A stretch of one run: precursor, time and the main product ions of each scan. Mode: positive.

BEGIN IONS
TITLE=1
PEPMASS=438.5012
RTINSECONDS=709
133.974 6
136.109 6
270.319 6
284.327 12
328.359 6
338.376 5
371.255 5
422.462 7
436.485 16
438.499 100
END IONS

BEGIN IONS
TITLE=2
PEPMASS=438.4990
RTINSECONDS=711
100.078 6
133.971 6
174.986 5
277.168 5
284.325 9
315.933 7
335.169 6
391.196 5
436.479 8
438.501 100
END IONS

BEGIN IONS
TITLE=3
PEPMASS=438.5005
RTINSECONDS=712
197.228 5
240.276 5
251.122 4
268.301 6
286.307 6
327.231 4
385.424 4
436.443 5
436.497 5
438.500 100
END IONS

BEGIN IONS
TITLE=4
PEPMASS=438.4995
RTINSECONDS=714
175.014 4
182.094 5
187.052 5
240.070 5
284.331 9
384.415 5
436.270 5
436.407 5
436.483 8
438.500 100
END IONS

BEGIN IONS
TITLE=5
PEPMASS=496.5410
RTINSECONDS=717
268.296 5
296.325 8
300.326 100
301.331 19
302.340 5
324.315 5
356.382 6
381.800 7
494.563 95
496.548 24
END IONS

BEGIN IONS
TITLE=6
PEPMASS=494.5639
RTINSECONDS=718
240.257 4
269.306 6
284.332 8
300.325 40
301.320 10
324.327 4
324.359 4
343.340 5
492.545 13
494.562 100
END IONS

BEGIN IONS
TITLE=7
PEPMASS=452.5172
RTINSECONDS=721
109.028 4
200.246 3
228.271 3
282.314 6
284.335 4
300.323 40
301.331 8
328.356 15
450.500 7
452.517 100
END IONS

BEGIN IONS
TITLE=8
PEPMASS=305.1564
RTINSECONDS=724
139.109 7
169.094 7
206.094 5
212.247 4
237.103 5
244.118 5
247.091 4
303.130 8
305.156 100
END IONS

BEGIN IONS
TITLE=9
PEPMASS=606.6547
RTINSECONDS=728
156.108 2
267.264 2
284.324 1
323.330 2
340.402 1
352.391 1
368.917 1
437.205 2
604.643 4
606.653 100
END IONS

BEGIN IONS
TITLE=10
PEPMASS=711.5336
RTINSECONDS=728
265.247 23
282.282 26
303.230 16
377.317 48
431.285 100
432.294 38
433.303 52
696.647 24
708.583 14
711.529 98
END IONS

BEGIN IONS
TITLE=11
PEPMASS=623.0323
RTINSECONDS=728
300.326 21
393.971 25
415.973 14
455.990 19
475.996 18
477.988 38
540.007 100
558.017 32
620.705 64
623.032 84
END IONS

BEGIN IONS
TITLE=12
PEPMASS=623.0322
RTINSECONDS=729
331.954 13
393.969 23
413.975 15
455.986 28
475.991 18
477.987 39
540.006 100
558.018 35
620.706 41
623.030 97
END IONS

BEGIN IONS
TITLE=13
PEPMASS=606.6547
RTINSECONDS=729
267.267 2
282.320 2
285.329 2
296.328 3
323.330 3
354.368 2
588.643 1
590.678 2
604.649 3
606.653 100
END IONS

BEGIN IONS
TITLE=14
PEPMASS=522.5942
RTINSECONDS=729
239.230 4
267.267 6
268.299 9
270.317 8
296.324 3
297.328 3
442.800 3
495.836 4
520.585 9
522.593 100
END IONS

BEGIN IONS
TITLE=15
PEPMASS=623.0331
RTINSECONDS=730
393.966 22
413.974 17
415.973 16
455.989 18
475.992 22
477.991 37
540.005 100
558.016 33
620.703 27
623.033 88
END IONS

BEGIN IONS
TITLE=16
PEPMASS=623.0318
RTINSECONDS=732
393.970 26
413.976 23
455.985 25
475.994 28
477.990 43
540.006 97
541.012 16
558.016 37
620.708 19
623.031 100
END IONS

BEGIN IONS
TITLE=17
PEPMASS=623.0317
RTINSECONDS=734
269.939 13
393.972 20
415.974 14
455.986 17
475.995 18
477.990 47
540.008 84
558.017 31
620.710 14
623.035 100
END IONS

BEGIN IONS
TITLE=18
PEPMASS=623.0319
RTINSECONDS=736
393.969 22
413.974 13
415.970 13
455.986 19
475.993 21
477.989 33
540.007 100
541.010 12
558.018 25
623.032 93
END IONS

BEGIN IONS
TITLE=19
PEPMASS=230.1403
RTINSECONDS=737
107.062 20
124.089 29
148.088 19
149.080 19
150.086 5
172.089 9
173.083 5
189.112 21
190.108 6
230.138 100
END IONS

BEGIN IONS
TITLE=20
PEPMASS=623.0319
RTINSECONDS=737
331.953 12
393.970 18
415.972 12
455.986 24
475.994 22
477.990 32
540.005 83
541.003 12
558.016 34
623.033 100
END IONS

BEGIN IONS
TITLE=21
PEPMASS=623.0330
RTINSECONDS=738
393.970 27
413.973 23
415.971 15
455.989 20
475.993 23
477.989 42
540.005 100
541.007 13
558.016 32
623.033 94
END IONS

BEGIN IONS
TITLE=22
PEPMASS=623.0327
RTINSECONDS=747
331.955 12
393.970 24
413.978 13
415.974 14
455.986 20
475.994 23
477.988 40
540.006 99
558.017 36
623.032 100
END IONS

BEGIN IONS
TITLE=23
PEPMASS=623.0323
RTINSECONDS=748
393.970 24
413.975 15
415.973 15
455.987 19
475.994 23
477.989 40
540.006 98
541.008 13
558.016 34
623.031 100
END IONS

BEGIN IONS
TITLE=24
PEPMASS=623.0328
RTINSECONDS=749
393.970 20
413.976 14
415.972 12
455.987 21
475.993 21
477.990 41
540.006 100
541.009 12
558.017 32
623.031 94
END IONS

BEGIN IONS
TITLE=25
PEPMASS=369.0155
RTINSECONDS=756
124.087 90
202.109 95
212.958 62
218.143 73
226.893 70
253.908 100
299.984 62
337.997 83
347.182 87
353.952 83
END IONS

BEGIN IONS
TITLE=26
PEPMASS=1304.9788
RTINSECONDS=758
622.030 20
683.947 27
685.946 11
701.960 100
702.968 12
703.959 41
704.965 13
705.994 7
711.961 9
1304.969 15
END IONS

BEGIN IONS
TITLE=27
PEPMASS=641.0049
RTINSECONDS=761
266.917 13
336.804 11
540.001 13
541.022 12
582.018 11
602.025 100
603.015 20
622.010 17
637.966 12
641.012 35
END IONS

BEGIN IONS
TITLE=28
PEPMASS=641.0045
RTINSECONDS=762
250.940 13
518.011 16
540.000 9
582.018 7
602.020 100
604.030 12
621.982 7
622.035 12
623.037 7
640.998 11
END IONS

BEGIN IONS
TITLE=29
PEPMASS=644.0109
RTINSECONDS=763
222.949 8
250.935 8
455.994 8
582.016 19
602.023 47
603.024 19
604.015 12
622.036 13
639.949 8
644.010 100
END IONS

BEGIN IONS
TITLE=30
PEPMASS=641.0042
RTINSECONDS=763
125.992 4
290.994 4
540.005 4
541.994 4
558.008 4
582.010 4
602.022 100
603.027 10
622.023 9
637.990 4
END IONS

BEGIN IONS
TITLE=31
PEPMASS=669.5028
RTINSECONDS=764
429.262 5
520.001 5
535.784 4
540.003 19
602.022 41
603.020 6
604.018 5
622.029 100
623.028 22
641.002 11
END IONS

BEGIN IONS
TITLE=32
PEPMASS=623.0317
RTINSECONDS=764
393.969 23
413.976 16
415.972 14
455.987 19
475.993 21
477.989 40
540.006 100
541.009 13
558.016 32
623.032 97
END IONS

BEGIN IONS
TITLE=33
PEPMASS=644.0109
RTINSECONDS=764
337.207 9
393.965 11
518.003 10
562.018 14
582.009 15
602.019 100
603.017 11
604.004 9
622.028 22
644.006 92
END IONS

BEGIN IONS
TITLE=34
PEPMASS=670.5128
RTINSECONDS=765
520.007 7
540.009 20
581.999 8
602.027 100
603.039 9
621.976 8
622.031 88
623.030 17
640.997 14
649.480 10
END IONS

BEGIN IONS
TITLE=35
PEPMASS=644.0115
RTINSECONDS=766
455.982 10
518.003 17
519.012 7
539.994 6
582.022 14
602.021 100
603.021 8
622.042 10
637.966 7
644.012 79
END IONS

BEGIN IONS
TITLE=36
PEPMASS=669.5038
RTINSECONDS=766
250.930 6
540.003 10
602.025 38
603.017 8
622.029 100
623.024 15
624.044 8
641.005 9
648.982 9
649.512 9
END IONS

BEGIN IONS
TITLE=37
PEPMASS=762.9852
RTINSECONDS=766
540.005 27
602.024 28
622.027 29
677.962 64
695.974 100
696.985 25
705.988 38
721.959 34
722.953 16
739.948 20
END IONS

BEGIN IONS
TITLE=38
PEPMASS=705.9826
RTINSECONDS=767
582.019 9
602.016 59
603.026 13
622.030 21
644.012 100
645.017 12
678.001 8
685.958 9
698.002 6
705.982 39
END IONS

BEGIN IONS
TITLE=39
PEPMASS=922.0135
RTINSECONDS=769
260.901 6
301.145 14
380.858 6
502.094 6
533.149 8
621.234 9
622.041 25
705.974 6
810.964 7
922.020 100
END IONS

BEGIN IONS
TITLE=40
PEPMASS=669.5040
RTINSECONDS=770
540.013 12
582.020 9
602.025 67
603.038 6
622.030 100
623.028 12
635.269 7
638.997 7
641.011 8
649.005 7
END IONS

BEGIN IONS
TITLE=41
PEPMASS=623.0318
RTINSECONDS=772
331.952 13
393.970 24
413.977 13
415.973 14
455.987 20
475.994 21
477.989 40
540.006 100
558.017 33
623.032 96
END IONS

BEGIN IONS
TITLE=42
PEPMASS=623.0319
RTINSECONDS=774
331.954 12
393.970 23
413.977 14
415.973 15
455.988 20
475.993 22
477.989 42
540.006 100
558.017 36
623.032 96
END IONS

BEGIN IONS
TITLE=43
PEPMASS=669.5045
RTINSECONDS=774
290.979 8
477.984 16
520.000 9
540.008 19
602.030 100
622.031 85
623.033 17
628.975 8
640.999 11
641.496 8
END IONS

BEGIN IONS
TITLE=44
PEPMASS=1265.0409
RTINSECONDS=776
613.365 7
622.035 33
643.846 6
644.013 100
645.015 25
745.849 8
764.270 6
814.713 7
865.549 6
940.512 9
END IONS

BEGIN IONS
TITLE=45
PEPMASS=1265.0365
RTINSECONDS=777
543.918 6
622.033 29
622.076 10
623.026 7
644.014 100
645.008 15
645.988 5
646.027 5
819.403 5
866.813 5
END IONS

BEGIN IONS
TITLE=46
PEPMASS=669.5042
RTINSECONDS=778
477.987 12
540.003 21
541.022 10
602.019 54
603.036 6
622.029 100
623.036 16
624.032 7
640.997 24
659.976 7
END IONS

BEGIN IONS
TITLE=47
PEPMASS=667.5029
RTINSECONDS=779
312.986 5
477.988 8
519.996 6
539.999 17
558.015 7
582.013 9
602.021 39
603.032 6
622.029 100
623.044 10
END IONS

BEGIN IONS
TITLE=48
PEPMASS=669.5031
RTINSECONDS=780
520.007 13
540.009 13
582.022 12
592.846 7
597.982 8
602.035 52
603.026 17
622.029 100
623.028 27
640.993 10
END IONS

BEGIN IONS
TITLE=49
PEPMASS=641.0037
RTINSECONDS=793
455.986 12
478.979 5
540.000 6
578.781 5
583.027 9
602.023 100
603.026 28
622.995 5
637.961 8
641.012 10
END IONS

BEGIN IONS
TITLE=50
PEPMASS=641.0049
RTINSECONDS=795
111.116 4
266.990 3
472.742 4
540.016 7
562.014 6
570.946 3
582.018 7
602.023 100
603.039 10
641.010 7
END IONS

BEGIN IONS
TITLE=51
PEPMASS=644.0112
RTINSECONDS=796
331.951 9
352.029 8
518.000 18
520.013 8
562.027 8
582.015 19
602.022 73
637.968 12
641.004 10
644.015 100
END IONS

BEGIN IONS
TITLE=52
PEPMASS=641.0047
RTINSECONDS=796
248.983 4
355.221 3
520.021 3
590.689 4
602.024 100
603.015 12
604.024 4
619.982 4
622.023 4
640.998 11
END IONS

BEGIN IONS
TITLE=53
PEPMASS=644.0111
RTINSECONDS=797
291.005 6
391.980 6
455.982 6
582.027 9
602.020 62
603.038 12
617.963 7
637.974 10
640.979 8
644.008 100
END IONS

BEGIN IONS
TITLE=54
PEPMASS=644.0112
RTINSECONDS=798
330.943 6
401.039 6
499.988 5
518.008 7
539.999 5
582.006 9
602.020 69
603.026 11
639.960 7
644.009 100
END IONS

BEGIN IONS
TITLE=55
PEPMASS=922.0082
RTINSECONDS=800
278.861 6
298.990 6
315.908 7
545.759 5
550.106 5
566.970 5
622.029 15
644.022 8
729.930 5
922.010 100
END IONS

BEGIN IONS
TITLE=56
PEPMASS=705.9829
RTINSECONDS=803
562.012 12
582.025 17
583.005 9
602.019 71
603.009 11
644.011 100
645.008 9
677.962 9
685.971 9
705.983 65
END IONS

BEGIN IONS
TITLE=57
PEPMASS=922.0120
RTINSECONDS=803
259.071 6
301.094 5
542.024 6
622.039 16
631.948 5
713.032 5
790.002 5
791.957 5
902.913 5
922.012 100
END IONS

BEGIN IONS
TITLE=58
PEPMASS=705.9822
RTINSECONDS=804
582.013 13
583.023 8
602.033 53
622.049 9
643.908 8
644.017 100
645.010 8
665.960 9
685.983 9
705.982 40
END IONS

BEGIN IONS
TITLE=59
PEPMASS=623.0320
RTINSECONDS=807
331.953 12
393.970 23
413.977 17
415.972 16
455.987 22
475.993 23
477.989 41
540.006 100
558.016 34
623.031 94
END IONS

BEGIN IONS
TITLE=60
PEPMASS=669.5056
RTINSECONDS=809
125.994 5
452.399 5
455.969 7
519.999 6
540.005 12
558.015 6
602.029 26
622.029 100
623.048 13
641.013 8
END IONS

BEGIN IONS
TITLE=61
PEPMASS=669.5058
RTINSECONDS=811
387.987 8
540.008 16
602.018 34
604.030 5
621.967 6
622.026 100
623.046 17
624.033 5
639.492 5
649.009 7
END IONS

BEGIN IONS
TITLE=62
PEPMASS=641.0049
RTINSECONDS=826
520.989 4
522.011 4
540.000 9
561.997 5
582.016 11
602.024 100
603.033 16
620.989 4
637.963 4
641.013 11
END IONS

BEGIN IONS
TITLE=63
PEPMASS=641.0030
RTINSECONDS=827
371.975 3
477.989 4
496.013 4
517.999 8
540.013 8
582.018 12
601.952 6
602.025 100
603.033 24
637.993 4
END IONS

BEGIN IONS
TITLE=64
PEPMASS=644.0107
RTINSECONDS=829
455.998 8
477.986 7
499.996 6
518.000 15
542.004 7
582.006 7
602.025 100
603.029 13
641.003 7
644.011 90
END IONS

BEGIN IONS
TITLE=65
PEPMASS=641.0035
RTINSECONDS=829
115.019 4
327.996 4
455.994 4
518.000 6
539.994 7
562.011 4
582.022 7
602.022 100
602.878 4
603.031 10
END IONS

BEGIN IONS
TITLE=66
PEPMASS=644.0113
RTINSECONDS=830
354.027 7
393.976 7
518.004 15
537.992 9
562.031 8
582.013 13
602.024 94
603.022 11
604.027 8
644.013 100
END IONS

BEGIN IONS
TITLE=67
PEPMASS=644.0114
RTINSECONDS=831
280.984 6
393.963 6
455.975 6
477.984 7
518.004 12
582.019 16
602.022 73
603.024 10
637.964 11
644.010 100
END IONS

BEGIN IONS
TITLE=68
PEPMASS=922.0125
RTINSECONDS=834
301.224 6
315.129 6
499.890 5
572.037 6
622.027 10
644.018 24
674.307 5
677.978 6
922.004 100
END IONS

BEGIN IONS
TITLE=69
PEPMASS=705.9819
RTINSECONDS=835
169.009 6
479.997 5
562.005 5
582.020 7
602.023 54
603.035 7
644.010 100
645.002 14
685.969 16
705.984 37
END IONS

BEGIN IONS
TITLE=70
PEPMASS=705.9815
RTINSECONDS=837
517.996 7
582.009 11
602.025 59
622.026 13
644.013 100
645.010 22
657.986 6
665.989 6
685.978 8
705.983 71
END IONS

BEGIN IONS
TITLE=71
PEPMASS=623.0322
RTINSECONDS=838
331.953 14
393.970 22
413.977 15
415.972 15
455.987 21
475.994 24
477.988 39
540.006 100
558.016 37
623.031 93
END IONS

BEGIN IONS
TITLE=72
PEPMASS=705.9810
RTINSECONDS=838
335.182 6
582.037 14
602.024 57
602.962 6
603.038 7
622.026 8
644.013 100
645.016 21
685.981 15
705.991 62
END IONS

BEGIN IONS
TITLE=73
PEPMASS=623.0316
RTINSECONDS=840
393.969 22
413.976 13
415.972 13
455.987 20
475.993 22
477.989 36
540.006 100
541.009 12
558.017 33
623.033 88
END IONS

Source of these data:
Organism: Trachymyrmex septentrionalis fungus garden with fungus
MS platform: maXis
Material: fungus garden
Extract: dichloromethane-methanol 2:1
Strain: JKS1884
Method: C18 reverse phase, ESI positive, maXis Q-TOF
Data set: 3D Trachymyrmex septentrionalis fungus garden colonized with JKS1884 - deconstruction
